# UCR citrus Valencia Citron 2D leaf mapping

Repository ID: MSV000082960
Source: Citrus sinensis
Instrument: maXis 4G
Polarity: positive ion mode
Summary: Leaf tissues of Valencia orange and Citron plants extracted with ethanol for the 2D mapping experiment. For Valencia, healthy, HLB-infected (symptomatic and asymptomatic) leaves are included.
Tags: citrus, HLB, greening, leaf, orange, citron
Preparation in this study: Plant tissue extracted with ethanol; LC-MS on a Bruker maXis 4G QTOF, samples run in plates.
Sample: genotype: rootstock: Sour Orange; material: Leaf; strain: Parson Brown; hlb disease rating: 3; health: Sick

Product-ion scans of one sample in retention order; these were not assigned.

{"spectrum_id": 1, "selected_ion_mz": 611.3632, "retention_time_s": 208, "peakList": [[153.1263,21],[165.1259,21],[169.1187,18],[207.0634,17],[289.2548,44],[290.2530,23],[291.2671,19],[307.2635,100],[325.2785,46],[327.2914,28]]}

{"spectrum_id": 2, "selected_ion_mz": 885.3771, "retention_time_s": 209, "peakList": [[146.0598,13],[157.0971,13],[185.0923,12],[234.1164,5],[260.1043,8],[261.1209,11],[276.0958,5],[330.1461,30],[385.1746,8],[885.3746,100]]}

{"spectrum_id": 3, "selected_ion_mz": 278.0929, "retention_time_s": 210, "peakList": [[107.0855,20],[133.0638,20],[159.0009,19],[179.0201,29],[189.1263,19],[221.0362,22],[234.9474,35],[235.0757,100],[256.0976,21],[278.0955,22]]}

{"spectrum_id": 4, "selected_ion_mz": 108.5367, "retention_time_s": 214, "peakList": [[80.0594,10],[87.0021,26],[96.0117,11],[97.5114,12],[98.5124,100]]}

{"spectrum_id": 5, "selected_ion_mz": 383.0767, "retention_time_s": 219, "peakList": [[105.0324,100],[128.0628,8],[257.0901,11],[313.1443,7],[345.2436,7],[350.7099,7],[362.3781,7],[363.1357,7],[364.0994,7],[373.1711,8]]}

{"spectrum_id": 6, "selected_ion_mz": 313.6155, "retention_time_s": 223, "peakList": [[143.0888,18],[149.0585,100],[181.0516,15],[188.0789,14],[188.1594,14],[227.0910,14],[228.0903,16],[239.9282,16],[263.0950,16],[272.1043,29]]}

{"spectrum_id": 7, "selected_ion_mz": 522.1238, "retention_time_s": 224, "peakList": [[231.0552,5],[274.0718,100],[275.0733,13],[522.1226,45]]}

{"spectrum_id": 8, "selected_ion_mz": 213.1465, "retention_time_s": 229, "peakList": [[84.9590,10],[125.8841,10],[125.9863,12],[133.9802,8],[140.9912,6],[154.0488,7],[172.9529,9],[178.0789,7],[181.0600,6],[213.1488,100]]}

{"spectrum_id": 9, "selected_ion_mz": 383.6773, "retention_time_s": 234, "peakList": [[313.1394,1],[340.1588,1],[344.1338,1],[361.1804,1],[361.6747,1],[368.6720,3],[369.6841,2],[374.6710,9],[375.1674,2],[383.6775,100]]}

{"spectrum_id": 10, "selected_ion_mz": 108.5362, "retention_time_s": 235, "peakList": [[78.0014,14],[87.4795,13],[96.0124,21],[98.0242,11],[98.5123,100],[106.5181,10]]}

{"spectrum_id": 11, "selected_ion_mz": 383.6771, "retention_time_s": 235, "peakList": [[130.0638,2],[360.6763,2],[361.1683,2],[361.6791,3],[368.6725,5],[369.1745,1],[369.6824,2],[374.6701,9],[375.1753,3],[383.6766,100]]}

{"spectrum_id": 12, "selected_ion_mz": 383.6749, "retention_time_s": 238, "peakList": [[109.1042,11],[130.0656,30],[313.1467,14],[333.9372,15],[349.4019,13],[362.0529,11],[365.8793,10],[376.6740,13],[381.7135,12],[383.6797,100]]}

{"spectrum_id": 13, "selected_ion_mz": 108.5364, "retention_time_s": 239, "peakList": [[80.9946,8],[88.5294,9],[98.5120,100],[105.0119,13]]}

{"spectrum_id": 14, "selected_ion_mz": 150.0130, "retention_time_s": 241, "peakList": [[80.9463,23],[81.0466,18],[105.0352,24],[128.0163,35],[132.0050,24],[146.0294,13],[150.0151,100]]}

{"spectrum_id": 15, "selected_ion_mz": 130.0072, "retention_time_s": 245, "peakList": [[86.0184,37],[94.9906,28],[97.0088,31],[104.9738,24],[106.9949,30],[124.9730,18],[125.0057,25],[127.0049,31],[130.0097,100]]}

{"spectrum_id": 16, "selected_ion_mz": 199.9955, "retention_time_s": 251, "peakList": [[140.9611,15],[158.0045,17],[158.9691,26],[174.9700,21],[176.0136,26],[176.9804,43],[178.9795,17],[185.0494,39],[194.9913,26],[199.9955,100]]}

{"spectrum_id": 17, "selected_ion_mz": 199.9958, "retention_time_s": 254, "peakList": [[135.0190,11],[158.0016,37],[175.0225,10],[176.0107,61],[176.0378,27],[176.9711,23],[177.9667,10],[194.9828,14],[197.0145,12],[199.9951,100]]}

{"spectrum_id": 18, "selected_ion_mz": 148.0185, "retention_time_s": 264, "peakList": [[106.9952,15],[121.0918,12],[124.0168,10],[130.0064,21],[134.0057,12],[145.0683,47],[148.0210,100]]}

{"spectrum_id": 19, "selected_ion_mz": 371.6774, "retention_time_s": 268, "peakList": [[177.0594,5],[302.0534,4],[327.1654,4],[335.6701,4],[340.6582,9],[344.8704,4],[350.1668,7],[352.1123,5],[353.6678,5],[371.6765,100]]}

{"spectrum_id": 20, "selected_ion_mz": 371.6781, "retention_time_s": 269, "peakList": [[325.1344,7],[327.1242,6],[328.1523,7],[340.6551,6],[343.0754,6],[347.1048,6],[349.6597,7],[355.0732,6],[362.6672,8],[371.6754,100]]}

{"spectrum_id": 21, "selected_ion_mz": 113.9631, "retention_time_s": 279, "peakList": [[91.9482,8],[100.9426,18],[113.9630,100]]}

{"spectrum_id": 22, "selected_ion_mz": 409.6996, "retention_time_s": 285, "peakList": [[195.0658,9],[339.8907,13],[343.8944,12],[345.1668,8],[351.6751,8],[354.8957,10],[370.8806,17],[387.1935,8],[388.9055,12],[409.7000,100]]}

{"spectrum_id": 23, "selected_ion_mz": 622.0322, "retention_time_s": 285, "peakList": [[170.9646,10],[354.3709,9],[428.1201,11],[466.7884,9],[489.3067,9],[494.8612,9],[509.8200,11],[540.0132,9],[599.0989,9],[622.0233,100]]}

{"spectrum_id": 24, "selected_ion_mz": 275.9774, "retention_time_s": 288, "peakList": [[124.0334,8],[193.9717,8],[198.9327,10],[211.9930,8],[229.9937,20],[234.9087,8],[234.9529,100],[252.9624,36],[253.0126,11],[257.9711,22]]}

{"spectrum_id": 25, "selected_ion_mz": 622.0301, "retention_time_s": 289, "peakList": [[187.1139,10],[218.1995,9],[351.9629,14],[390.3592,10],[393.9905,16],[516.7894,9],[532.8086,10],[552.4702,9],[558.0143,9],[622.0355,100]]}

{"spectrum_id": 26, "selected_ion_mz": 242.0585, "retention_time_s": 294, "peakList": [[131.0509,82],[149.1243,40],[189.0532,100],[212.0221,37],[213.0552,41],[221.0388,87],[231.0327,51],[232.0327,41],[233.0530,42],[239.9333,52]]}

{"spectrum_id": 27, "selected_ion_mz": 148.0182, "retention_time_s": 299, "peakList": [[97.0073,8],[105.0239,14],[124.9457,15],[129.0682,13],[130.0087,22],[142.9786,15],[144.9867,15],[148.0179,100]]}

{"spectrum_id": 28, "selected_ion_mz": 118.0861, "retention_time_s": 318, "peakList": [[116.0023,4],[118.0853,100]]}

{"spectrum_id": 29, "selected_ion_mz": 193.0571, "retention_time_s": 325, "peakList": [[125.0049,18],[152.9724,19],[161.0383,31],[170.0422,100],[170.0712,19],[179.0487,62],[182.0489,20],[184.0867,20],[185.0633,26],[186.0513,19]]}

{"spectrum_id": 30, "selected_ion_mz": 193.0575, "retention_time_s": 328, "peakList": [[124.0385,11],[132.0156,7],[134.0177,7],[135.0414,14],[147.0454,9],[161.0354,44],[162.0408,7],[170.0411,100],[179.0486,46],[193.0556,22]]}

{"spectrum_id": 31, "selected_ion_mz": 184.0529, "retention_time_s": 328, "peakList": [[129.0687,11],[143.0244,12],[147.0388,18],[151.8647,10],[152.0298,36],[161.0362,100],[170.0396,93],[179.0467,63],[182.0505,28],[184.0545,16]]}

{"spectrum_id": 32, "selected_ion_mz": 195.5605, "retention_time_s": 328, "peakList": [[133.0406,11],[152.0316,26],[155.0840,6],[161.0358,88],[170.0414,100],[173.0455,13],[179.0468,52],[182.0489,13],[184.0585,9],[193.0572,56]]}

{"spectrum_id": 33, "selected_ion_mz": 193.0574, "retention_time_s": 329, "peakList": [[135.0419,10],[147.0431,18],[152.0310,39],[155.0850,16],[161.0363,100],[170.0427,88],[175.0446,13],[179.0464,56],[191.0521,12],[193.0562,25]]}

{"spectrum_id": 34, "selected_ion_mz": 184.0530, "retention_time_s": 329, "peakList": [[131.9742,14],[141.9558,10],[161.0355,66],[162.0323,15],[168.0606,11],[170.0408,100],[171.0441,20],[173.0471,35],[179.0457,38],[182.0482,22]]}

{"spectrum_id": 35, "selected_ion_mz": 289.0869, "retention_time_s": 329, "peakList": [[175.0388,13],[229.0871,14],[251.0654,20],[257.0645,13],[266.0715,72],[267.0702,8],[269.0778,13],[275.0778,100],[276.0782,8],[285.0444,8]]}

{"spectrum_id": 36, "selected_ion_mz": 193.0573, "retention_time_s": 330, "peakList": [[143.0277,9],[152.0346,20],[155.0280,12],[161.0386,48],[168.9932,14],[170.0432,100],[170.9712,12],[171.0150,10],[179.0446,62],[184.9669,11]]}

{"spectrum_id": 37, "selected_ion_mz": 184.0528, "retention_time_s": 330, "peakList": [[84.9598,32],[142.9884,34],[155.0874,35],[159.9674,37],[161.0393,76],[170.0407,100],[171.0417,26],[177.9797,32],[179.0449,66],[182.0501,34]]}

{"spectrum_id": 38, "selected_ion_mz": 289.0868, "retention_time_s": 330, "peakList": [[90.9689,14],[124.0384,14],[229.0877,28],[247.9510,14],[251.0646,16],[257.0859,22],[266.0704,71],[275.0751,100],[277.0746,16],[278.0840,27]]}

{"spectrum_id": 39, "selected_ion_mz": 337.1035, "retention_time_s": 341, "peakList": [[212.9184,8],[270.9129,10],[286.8991,8],[290.8940,8],[292.0403,8],[292.1096,8],[295.8985,8],[312.9178,15],[320.8865,8],[337.1041,100]]}

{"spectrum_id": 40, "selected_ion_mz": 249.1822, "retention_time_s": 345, "peakList": [[94.0611,14],[111.1183,15],[122.1042,15],[125.0913,20],[155.0837,13],[174.9760,16],[208.2081,39],[235.0845,14],[236.0444,15],[249.1841,100]]}

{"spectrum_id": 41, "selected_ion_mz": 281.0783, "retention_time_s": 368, "peakList": [[91.0516,6],[135.0838,9],[162.0047,5],[193.9465,13],[215.9764,7],[252.9144,6],[254.9241,5],[269.9153,7],[279.2573,6],[281.0797,100]]}

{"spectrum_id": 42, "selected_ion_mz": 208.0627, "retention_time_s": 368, "peakList": [[84.9592,20],[143.9955,27],[166.9631,16],[167.0318,49],[176.0405,36],[184.0449,14],[184.9673,14],[185.0467,100],[194.0512,69],[208.0596,43]]}

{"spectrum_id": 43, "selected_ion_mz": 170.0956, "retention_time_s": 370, "peakList": [[92.0478,4],[129.9701,5],[130.0091,11],[143.9703,4],[148.0208,11],[152.0289,4],[153.0707,3],[155.0755,4],[155.1042,5],[170.0963,100]]}

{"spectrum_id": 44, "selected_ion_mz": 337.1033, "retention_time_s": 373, "peakList": [[152.0682,6],[158.9259,6],[264.1064,9],[269.9242,9],[272.8857,7],[293.1410,10],[294.9562,7],[297.3670,6],[320.9796,8],[337.1045,100]]}

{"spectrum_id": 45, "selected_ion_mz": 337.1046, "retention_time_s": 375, "peakList": [[261.2155,13],[273.2234,12],[291.8947,16],[297.1292,12],[308.9118,13],[312.8985,13],[335.1746,11],[335.2052,15],[335.2487,15],[337.1014,100]]}

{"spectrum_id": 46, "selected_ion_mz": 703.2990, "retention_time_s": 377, "peakList": [[483.1630,6],[497.1880,9],[630.2323,6],[657.2561,9],[658.2512,6],[659.2670,10],[686.2776,7],[699.3712,7],[700.3610,17],[703.2982,100]]}

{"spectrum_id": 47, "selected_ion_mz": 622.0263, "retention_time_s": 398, "peakList": [[229.0835,13],[274.0887,17],[319.8151,14],[464.8972,16],[468.3269,14],[500.7699,15],[506.8779,13],[535.7708,14],[578.1562,14],[622.0304,100]]}

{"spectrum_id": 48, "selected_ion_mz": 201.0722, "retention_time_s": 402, "peakList": [[88.0762,38],[158.9660,22],[173.1084,27],[175.9755,25],[176.9698,55],[177.9753,45],[178.0538,100],[187.0642,20],[192.0672,23],[194.9919,27]]}

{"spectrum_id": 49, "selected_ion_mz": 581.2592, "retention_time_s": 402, "peakList": [[227.0510,3],[307.1686,3],[337.1053,6],[355.1352,5],[368.9020,3],[395.1634,3],[432.8579,3],[465.8531,4],[498.7730,3],[581.2586,100]]}

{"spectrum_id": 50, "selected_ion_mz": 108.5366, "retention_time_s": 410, "peakList": [[78.0007,48],[87.0015,100],[90.9032,33],[96.0092,80],[100.0287,58]]}

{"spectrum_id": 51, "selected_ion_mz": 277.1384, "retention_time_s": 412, "peakList": [[79.0531,3],[131.0018,8],[147.0302,3],[149.0110,5],[156.0359,12],[165.0424,4],[167.0221,4],[177.0042,4],[191.0200,4],[277.1389,100]]}

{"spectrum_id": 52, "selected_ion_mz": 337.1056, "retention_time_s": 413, "peakList": [[95.0852,6],[109.0958,6],[119.0818,6],[164.9891,6],[277.1363,14],[293.9185,7],[320.9249,9],[330.9225,6],[335.2601,15],[337.1020,100]]}

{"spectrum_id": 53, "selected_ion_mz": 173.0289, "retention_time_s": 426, "peakList": [[125.9870,10],[144.0005,9],[148.9686,5],[149.9274,8],[150.0135,100],[151.0169,5],[168.0237,14],[168.9209,7]]}

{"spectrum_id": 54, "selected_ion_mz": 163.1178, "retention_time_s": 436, "peakList": [[106.0648,10],[121.0884,6],[133.9813,8],[135.0977,7],[141.0862,9],[142.9785,5],[148.0740,6],[149.1001,29],[151.1297,7],[163.1179,100]]}

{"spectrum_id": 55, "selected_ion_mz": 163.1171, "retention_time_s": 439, "peakList": [[107.0728,3],[120.0483,7],[121.0885,4],[123.0584,5],[134.0959,4],[135.0840,3],[135.0998,4],[149.1023,5],[149.1233,6],[163.1165,100]]}

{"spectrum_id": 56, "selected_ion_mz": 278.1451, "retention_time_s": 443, "peakList": [[130.9980,16],[156.0363,22],[180.9617,11],[210.9258,14],[213.9230,14],[219.9432,9],[238.2918,9],[255.9510,9],[256.0252,17],[278.1444,100]]}

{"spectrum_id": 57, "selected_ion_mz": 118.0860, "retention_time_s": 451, "peakList": [[99.0002,5],[118.0850,100]]}

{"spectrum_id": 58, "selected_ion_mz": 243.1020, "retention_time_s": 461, "peakList": [[99.9895,17],[130.0449,15],[157.0958,13],[159.0452,25],[173.0620,24],[189.0510,64],[202.9601,20],[223.0932,14],[239.9354,23],[243.0988,100]]}

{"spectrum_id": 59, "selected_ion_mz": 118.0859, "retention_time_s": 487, "peakList": [[116.9699,5],[117.0694,8],[117.9669,5],[117.9787,5],[118.0857,100]]}

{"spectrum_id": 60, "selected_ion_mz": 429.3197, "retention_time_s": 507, "peakList": [[95.0828,7],[145.0089,5],[270.3309,5],[366.8750,6],[368.3534,5],[368.8650,9],[371.1554,6],[401.0850,7],[403.9563,6],[429.3184,100]]}

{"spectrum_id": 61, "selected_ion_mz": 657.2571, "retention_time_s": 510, "peakList": [[441.1879,19],[442.1907,15],[496.1779,14],[497.1833,15],[569.2373,20],[571.2361,18],[597.2322,89],[598.2368,60],[599.2335,33],[657.2544,100]]}

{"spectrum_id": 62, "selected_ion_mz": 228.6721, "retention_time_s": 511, "peakList": [[89.0465,10],[131.0489,12],[159.0388,13],[163.9361,12],[193.1276,13],[201.0918,14],[207.1452,100],[208.0635,12],[213.0552,12],[213.8274,11]]}

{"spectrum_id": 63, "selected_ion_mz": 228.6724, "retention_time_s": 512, "peakList": [[140.0979,24],[149.0721,18],[154.1109,24],[171.0921,24],[175.0397,28],[180.0801,15],[185.1149,31],[193.1265,21],[207.1433,100],[214.1517,32]]}

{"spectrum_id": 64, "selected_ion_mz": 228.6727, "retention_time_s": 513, "peakList": [[145.0654,14],[154.1147,20],[166.0668,13],[171.1032,12],[175.0404,25],[185.1116,13],[193.1272,29],[204.9646,14],[207.1435,100],[213.0552,14]]}

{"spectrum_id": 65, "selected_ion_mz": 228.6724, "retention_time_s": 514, "peakList": [[154.1101,19],[163.0047,13],[163.0905,14],[163.9408,11],[171.0958,18],[183.0329,13],[193.1261,39],[206.1622,12],[207.1442,100],[214.1561,12]]}

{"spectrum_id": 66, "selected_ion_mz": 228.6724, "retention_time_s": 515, "peakList": [[154.1131,48],[157.0708,23],[159.0455,21],[163.9444,23],[175.0498,19],[185.0627,24],[185.1113,39],[193.1267,54],[207.0961,32],[207.1437,100]]}

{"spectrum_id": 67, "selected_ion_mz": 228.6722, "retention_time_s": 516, "peakList": [[171.0920,28],[175.0402,23],[185.1120,30],[186.0678,27],[193.1298,57],[200.0430,19],[207.1423,100],[208.1504,19],[213.0554,21],[214.0580,24]]}

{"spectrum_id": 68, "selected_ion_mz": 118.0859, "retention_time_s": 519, "peakList": [[94.9438,10],[118.0863,100]]}

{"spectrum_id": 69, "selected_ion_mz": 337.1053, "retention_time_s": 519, "peakList": [[202.0102,11],[264.0287,11],[269.9141,17],[277.8971,14],[297.9099,11],[311.9047,10],[312.9197,10],[326.9141,10],[329.8900,11],[337.1006,100]]}

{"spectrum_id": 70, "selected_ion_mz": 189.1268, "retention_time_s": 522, "peakList": [[81.0698,49],[125.9847,56],[143.9963,100],[149.9350,73],[155.0518,48],[165.9402,52],[174.0388,38],[177.1063,44],[181.9544,61],[187.1226,50]]}

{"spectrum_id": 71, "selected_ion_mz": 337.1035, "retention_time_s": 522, "peakList": [[123.1181,25],[253.9227,14],[262.8864,13],[285.9263,13],[299.9070,12],[308.9129,23],[312.8987,16],[315.8865,13],[330.9237,23],[337.1064,100]]}

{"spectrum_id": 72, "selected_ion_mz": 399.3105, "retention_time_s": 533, "peakList": [[216.9837,10],[241.0478,10],[274.0648,9],[285.0186,9],[341.8866,12],[357.3749,10],[380.3543,13],[386.1787,11],[397.0520,12],[399.3079,100]]}

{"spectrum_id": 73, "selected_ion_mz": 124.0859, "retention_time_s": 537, "peakList": [[84.9571,7],[102.9746,6],[107.0578,6],[124.0883,100]]}

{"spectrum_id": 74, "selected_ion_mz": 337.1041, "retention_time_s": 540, "peakList": [[188.9773,9],[211.2077,9],[230.9293,12],[307.3803,11],[309.6902,10],[314.1957,11],[315.7422,12],[325.1382,11],[327.9041,10],[337.1030,100]]}

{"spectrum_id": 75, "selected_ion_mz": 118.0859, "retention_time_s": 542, "peakList": [[79.9384,5],[118.0849,100]]}

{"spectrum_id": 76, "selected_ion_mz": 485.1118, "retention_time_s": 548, "peakList": [[263.0511,12],[343.9765,14],[353.4213,12],[377.3250,11],[385.9781,11],[387.8713,11],[397.8147,11],[464.5105,15],[464.8738,13],[485.1178,100]]}

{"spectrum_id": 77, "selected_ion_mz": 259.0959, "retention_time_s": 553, "peakList": [[76.9137,25],[189.0529,39],[193.9974,26],[205.0484,66],[210.9192,30],[227.0688,36],[229.0420,29],[230.9249,44],[231.0613,39],[252.9522,100]]}

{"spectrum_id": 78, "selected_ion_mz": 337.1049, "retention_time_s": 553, "peakList": [[133.9765,12],[204.9021,11],[255.2160,9],[263.1955,11],[263.8784,10],[297.8986,8],[300.2200,11],[308.9026,19],[335.2297,17],[337.1076,100]]}

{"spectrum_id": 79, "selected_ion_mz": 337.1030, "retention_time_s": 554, "peakList": [[206.0393,10],[227.2030,12],[279.9782,10],[283.9945,13],[291.9340,9],[297.3437,14],[307.9054,10],[320.8142,11],[327.9696,12],[337.1004,100]]}

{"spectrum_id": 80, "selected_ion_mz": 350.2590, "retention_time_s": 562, "peakList": [[86.0616,11],[149.0129,20],[163.1450,13],[231.1435,14],[262.9139,11],[280.2553,15],[313.2804,20],[331.2198,12],[332.3890,11],[350.2623,100]]}

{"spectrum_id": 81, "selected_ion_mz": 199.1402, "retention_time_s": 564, "peakList": [[111.0824,31],[114.9727,43],[137.9618,34],[151.9790,35],[165.1930,35],[174.9698,100],[179.1290,27],[183.9431,33],[186.1196,28],[190.1336,72]]}

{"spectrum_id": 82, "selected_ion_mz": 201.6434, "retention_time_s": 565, "peakList": [[146.0870,13],[158.9914,12],[170.0498,13],[174.2036,12],[179.1292,92],[181.1346,12],[187.0108,13],[188.1318,79],[190.1373,100],[197.1047,13]]}

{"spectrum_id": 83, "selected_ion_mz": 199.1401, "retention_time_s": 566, "peakList": [[115.9569,27],[128.9499,37],[156.9601,40],[158.9387,24],[171.9630,24],[174.9742,100],[176.9704,24],[187.7912,23],[188.1332,22],[192.9826,38]]}

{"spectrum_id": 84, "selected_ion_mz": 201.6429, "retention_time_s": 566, "peakList": [[119.0875,28],[163.1010,23],[170.1277,73],[171.1220,28],[171.8265,26],[179.1324,90],[187.7848,34],[190.1337,100],[191.0603,22],[197.1447,29]]}

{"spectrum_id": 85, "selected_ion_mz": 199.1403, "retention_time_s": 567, "peakList": [[126.9547,25],[139.1407,17],[158.9615,18],[158.9888,29],[174.8921,21],[174.9465,20],[174.9729,100],[187.7778,30],[190.1366,58],[192.9841,45]]}

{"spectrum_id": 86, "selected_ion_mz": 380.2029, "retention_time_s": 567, "peakList": [[85.0651,6],[173.1375,7],[180.1489,7],[181.0587,8],[207.9554,6],[245.1099,8],[281.1037,11],[299.1176,21],[338.2307,6],[380.2039,100]]}

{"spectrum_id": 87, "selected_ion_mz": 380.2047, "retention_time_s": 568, "peakList": [[95.0836,15],[244.1534,19],[281.1044,27],[299.1112,25],[299.9025,42],[317.1847,21],[335.1471,17],[335.1871,20],[348.8001,20],[380.2027,100]]}

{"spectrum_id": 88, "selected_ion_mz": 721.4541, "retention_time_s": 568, "peakList": [[79.0576,20],[171.1195,19],[207.1400,25],[262.2220,19],[281.1765,38],[282.1768,17],[335.2597,70],[541.3877,100],[542.3926,58],[559.3932,50]]}

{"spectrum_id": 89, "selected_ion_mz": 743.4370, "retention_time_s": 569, "peakList": [[467.4055,10],[474.8056,9],[502.9384,10],[504.3405,10],[536.4496,10],[601.1905,10],[608.3954,11],[627.4512,9],[637.0135,12],[743.4338,100]]}

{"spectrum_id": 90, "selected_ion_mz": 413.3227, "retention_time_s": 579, "peakList": [[162.9926,11],[195.8851,9],[318.8490,10],[347.0795,8],[354.8673,9],[360.8699,10],[368.8692,9],[377.8363,8],[387.1452,8],[413.3227,100]]}

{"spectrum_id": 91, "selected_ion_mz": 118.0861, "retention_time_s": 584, "peakList": [[96.9944,4],[118.0862,100]]}

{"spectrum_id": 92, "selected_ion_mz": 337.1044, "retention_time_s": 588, "peakList": [[95.0848,7],[133.0665,8],[179.0715,9],[212.9144,7],[223.8082,7],[232.9472,6],[237.8670,7],[289.1261,9],[308.2349,7],[337.1068,100]]}

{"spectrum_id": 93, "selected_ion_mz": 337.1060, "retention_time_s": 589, "peakList": [[195.0800,8],[267.9291,9],[295.1873,15],[301.8789,8],[302.8293,11],[308.9057,9],[326.9218,8],[332.9142,12],[335.2560,11],[337.1048,100]]}

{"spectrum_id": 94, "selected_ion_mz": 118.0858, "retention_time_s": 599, "peakList": [[116.9736,7],[117.0263,7],[117.9566,18],[118.0862,100]]}

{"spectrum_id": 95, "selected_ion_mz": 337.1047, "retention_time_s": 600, "peakList": [[122.9124,18],[157.0242,11],[195.0032,11],[203.0150,11],[221.0328,11],[261.0676,10],[269.8696,11],[298.1609,14],[335.1811,75],[337.1056,100]]}

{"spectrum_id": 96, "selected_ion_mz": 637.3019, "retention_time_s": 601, "peakList": [[337.0253,12],[393.0900,25],[394.0898,5],[430.3389,6],[456.8224,5],[525.1902,14],[581.2371,40],[582.2650,7],[619.4078,5],[637.3099,100]]}

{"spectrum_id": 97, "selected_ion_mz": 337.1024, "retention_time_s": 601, "peakList": [[115.0031,11],[203.0251,21],[213.1904,13],[241.2282,12],[243.9017,12],[261.0657,18],[306.1659,27],[335.1469,13],[335.1782,100],[337.1042,75]]}

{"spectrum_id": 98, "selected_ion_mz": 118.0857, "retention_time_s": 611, "peakList": [[76.9329,3],[118.0856,100]]}

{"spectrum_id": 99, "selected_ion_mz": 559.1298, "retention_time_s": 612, "peakList": [[268.0026,4],[372.1071,4],[373.1011,5],[393.3070,4],[477.8123,4],[494.7605,4],[537.5159,6],[556.4378,4],[557.2727,4],[559.1301,100]]}

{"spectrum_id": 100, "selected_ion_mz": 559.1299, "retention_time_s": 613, "peakList": [[223.0622,5],[227.0369,3],[283.0282,2],[299.1168,2],[329.8844,2],[348.7044,2],[371.1026,2],[373.0933,6],[491.7920,2],[559.1312,100]]}
